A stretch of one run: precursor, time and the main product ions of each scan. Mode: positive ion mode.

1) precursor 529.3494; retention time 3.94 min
MZ, RelativeIntensity
70.066, 67
84.082, 80
86.097, 129
110.072, 192
140.068, 80
232.794, 83
278.054, 70
356.015, 87
397.674, 68
529.351, 1000

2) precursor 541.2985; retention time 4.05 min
MZ, RelativeIntensity
70.066, 111
81.070, 70
84.081, 122
180.102, 152
233.924, 79
282.949, 89
285.194, 86
522.210, 84
541.299, 1000

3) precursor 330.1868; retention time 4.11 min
MZ, RelativeIntensity
55.906, 52
93.071, 59
148.074, 117
149.865, 57
255.202, 205
256.206, 63
330.187, 1000

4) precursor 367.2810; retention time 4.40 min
MZ, RelativeIntensity
113.124, 41
321.161, 65
349.216, 138
367.282, 1000

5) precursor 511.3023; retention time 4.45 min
MZ, RelativeIntensity
70.066, 57
74.981, 59
84.081, 97
86.097, 108
156.815, 59
159.931, 60
299.001, 73
396.854, 75
415.172, 76
511.302, 1000

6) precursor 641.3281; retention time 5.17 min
MZ, RelativeIntensity
212.066, 354
224.066, 1000
225.069, 127
311.289, 63
315.168, 229
337.149, 749
345.931, 67
349.149, 148
355.162, 82

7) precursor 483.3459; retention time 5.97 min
MZ, RelativeIntensity
71.001, 30
86.097, 49
104.107, 216
184.073, 203
483.346, 1000

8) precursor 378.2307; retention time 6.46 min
MZ, RelativeIntensity
319.194, 155
337.205, 1000
338.208, 78
355.215, 408
378.231, 47

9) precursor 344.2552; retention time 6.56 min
MZ, RelativeIntensity
141.061, 16
231.097, 22
344.257, 1000

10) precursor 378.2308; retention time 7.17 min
MZ, RelativeIntensity
277.851, 55
337.203, 391
355.215, 1000
373.225, 140
378.229, 95

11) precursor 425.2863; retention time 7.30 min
MZ, RelativeIntensity
109.101, 33
185.875, 24
191.105, 22
296.982, 25
365.193, 44
425.287, 1000

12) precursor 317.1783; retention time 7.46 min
MZ, RelativeIntensity
56.965, 77
128.986, 46
224.238, 37
275.307, 34
317.178, 1000

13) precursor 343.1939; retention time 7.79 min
MZ, RelativeIntensity
56.965, 58
64.066, 24
118.134, 26
343.194, 1000

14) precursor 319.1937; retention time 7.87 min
MZ, RelativeIntensity
56.966, 205
297.101, 70
319.194, 1000

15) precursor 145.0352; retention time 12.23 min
MZ, RelativeIntensity
84.960, 143
97.008, 85
121.966, 128
122.019, 1000
145.035, 51

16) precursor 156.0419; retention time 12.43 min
MZ, RelativeIntensity
72.938, 673
74.097, 105
90.948, 275
108.958, 63
113.964, 1000
114.965, 67
115.964, 65
130.063, 99
131.974, 651
156.042, 642

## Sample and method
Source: Rattus norvegicus
Acquired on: Q Exactive
Time: time point 1
Extract: methanol-water methanol-water (1:1)
Latitude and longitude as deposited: 42.06 N, 87.67 W
Strain: Sprague Dawley
Material: feces
Treatment: control diet
Method: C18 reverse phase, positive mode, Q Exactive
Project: ONR Primary - Stool and Plasma
